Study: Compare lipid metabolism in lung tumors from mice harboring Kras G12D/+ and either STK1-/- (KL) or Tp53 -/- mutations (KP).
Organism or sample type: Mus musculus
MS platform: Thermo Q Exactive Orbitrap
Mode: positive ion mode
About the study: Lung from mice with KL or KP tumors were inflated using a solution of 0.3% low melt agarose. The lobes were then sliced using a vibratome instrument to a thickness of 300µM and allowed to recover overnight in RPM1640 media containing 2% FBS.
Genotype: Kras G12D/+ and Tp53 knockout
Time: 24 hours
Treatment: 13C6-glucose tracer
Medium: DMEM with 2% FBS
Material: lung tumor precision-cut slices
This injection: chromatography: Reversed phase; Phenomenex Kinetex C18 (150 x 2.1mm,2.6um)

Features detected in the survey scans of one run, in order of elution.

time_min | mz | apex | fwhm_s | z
12.38 | 1562.148 | 8.8e5 | 5 | -
12.38 | 878.817 | 7.0e5 | 6 | -
12.39 | 1570.179 | 3.8e6 | 11 | 1
12.39 | 823.645 | 2.8e6 | 6 | -
12.39 | 534.524 | 2.6e6 | 4 | 1
12.39 | 1544.163 | 2.4e6 | 6 | 1
12.39 | 1605.156 | 1.8e6 | 5 | 1
12.39 | 1493.079 | 1.3e6 | 5 | -
12.39 | 778.565 | 1.1e6 | 13 | -
12.39 | 1531.141 | 1.0e6 | 9 | -
12.39 | 807.607 | 7.7e5 | 4 | -
12.39 | 1499.116 | 6.8e5 | 6 | -
12.40 | 820.635 | 2.2e6 | 6 | -
12.40 | 1644.195 | 2.1e6 | 4 | 1
12.40 | 552.535 | 1.8e6 | 4 | -
12.40 | 1648.209 | 1.2e6 | 5 | 1
12.40 | 1528.125 | 1.1e6 | 5 | 1
12.40 | 934.822 | 6.8e5 | 7 | -
12.41 | 797.636 | 6.9e6 | 10 | -
12.41 | 832.583 | 4.1e6 | 6 | 1
12.41 | 821.638 | 2.7e6 | 5 | -
12.41 | 1494.088 | 2.3e6 | 8 | 1
12.41 | 1602.149 | 1.6e6 | 4 | 1
12.41 | 1520.100 | 1.5e6 | 8 | 1
12.41 | 1585.171 | 1.2e6 | 5 | -
12.41 | 1561.180 | 1.1e6 | 5 | -
12.42 | 1578.147 | 6.5e6 | 5 | 1
12.42 | 1560.099 | 2.6e6 | 4 | 1
12.42 | 824.647 | 2.4e6 | 5 | -
12.42 | 819.631 | 2.3e6 | 7 | -
12.42 | 825.651 | 2.3e6 | 6 | 1
12.42 | 1311.852 | 1.6e6 | 6 | 1
12.42 | 860.616 | 1.5e6 | 10 | -
12.42 | 779.592 | 1.5e6 | 6 | -
12.42 | 775.577 | 1.5e6 | 5 | -
12.42 | 1492.074 | 1.3e6 | 10 | -
12.43 | 1337.868 | 2.9e6 | 9 | 1
12.43 | 822.642 | 2.4e6 | 6 | -
12.43 | 1534.196 | 2.3e6 | 10 | -
12.43 | 773.614 | 2.2e6 | 8 | -
12.44 | 627.535 | 5.5e6 | 6 | 1
12.44 | 722.586 | 5.2e6 | 4 | 1
12.44 | 799.644 | 5.1e6 | 7 | 1
12.44 | 790.536 | 4.5e6 | 8 | 1
12.44 | 776.580 | 1.7e6 | 4 | -
12.44 | 777.584 | 1.4e6 | 7 | -
12.44 | 778.588 | 1.3e6 | 5 | -
12.44 | 806.605 | 1.1e6 | 13 | -
12.44 | 828.660 | 9.4e5 | 10 | -
12.44 | 784.609 | 9.3e5 | 10 | -
12.44 | 1543.219 | 7.0e5 | 8 | -
12.44 | 845.609 | 7.0e5 | 26 | -
12.44 | 858.658 | 6.6e5 | 4 | -
12.45 | 780.591 | 5.2e6 | 10 | 1
12.45 | 798.640 | 3.9e6 | 8 | -
12.45 | 803.658 | 2.6e6 | 5 | 1
12.45 | 512.197 | 1.3e6 | 10 | -
12.45 | 861.620 | 1.3e6 | 8 | -
12.45 | 606.510 | 1.2e6 | 6 | -
12.45 | 831.012 | 1.1e6 | 3 | -
12.45 | 830.008 | 1.0e6 | 7 | -
12.45 | 759.623 | 8.4e5 | 4 | -
12.45 | 1515.202 | 8.4e5 | 10 | -
12.45 | 785.612 | 7.7e5 | 4 | -
12.45 | 603.535 | 3.0e6 | 8 | -
12.45 | 1452.137 | 2.9e6 | 7 | 1
12.45 | 1511.198 | 2.0e6 | 7 | -
12.45 | 903.038 | 1.5e6 | 7 | 1
12.45 | 1465.135 | 1.5e6 | 8 | 1
12.45 | 1535.187 | 1.4e6 | 6 | 1
12.45 | 1516.209 | 1.3e6 | 6 | 1
12.45 | 630.545 | 1.0e6 | 7 | -
12.45 | 1503.120 | 1.0e6 | 5 | -
12.45 | 751.577 | 7.0e5 | 4 | -
12.46 | 1512.099 | 7.0e6 | 5 | 1
12.46 | 724.594 | 6.6e6 | 6 | 1
12.46 | 1462.122 | 3.8e6 | 5 | 1
12.46 | 1478.154 | 2.5e6 | 7 | 1
12.46 | 886.632 | 1.1e6 | 2 | 1
12.46 | 609.519 | 1.0e6 | 5 | -
12.46 | 1491.109 | 1.0e6 | 3 | -
12.46 | 1605.225 | 8.8e5 | 4 | -
12.46 | 1445.077 | 8.3e5 | 3 | -
12.46 | 1468.073 | 8.2e5 | 4 | -
12.47 | 730.614 | 6.4e6 | 7 | 1
12.47 | 889.642 | 1.2e6 | 8 | -
12.47 | 606.544 | 9.0e5 | 6 | -
12.47 | 627.515 | 8.4e5 | 8 | -
12.48 | 1533.153 | 1.8e6 | 5 | 1
12.48 | 1293.877 | 9.6e5 | 6 | -
12.48 | 1580.219 | 8.8e5 | 3 | -
12.48 | 1420.074 | 7.4e5 | 4 | -
12.49 | 547.472 | 2.9e6 | 7 | 1
12.49 | 585.519 | 2.7e6 | 5 | 1
12.49 | 756.591 | 2.0e6 | 7 | 1
12.49 | 903.539 | 1.7e6 | 8 | -
12.49 | 818.569 | 1.4e6 | 8 | -
12.49 | 772.641 | 9.0e5 | 7 | -
12.49 | 830.509 | 9.0e5 | 9 | -
12.49 | 1512.196 | 8.6e5 | 7 | 1
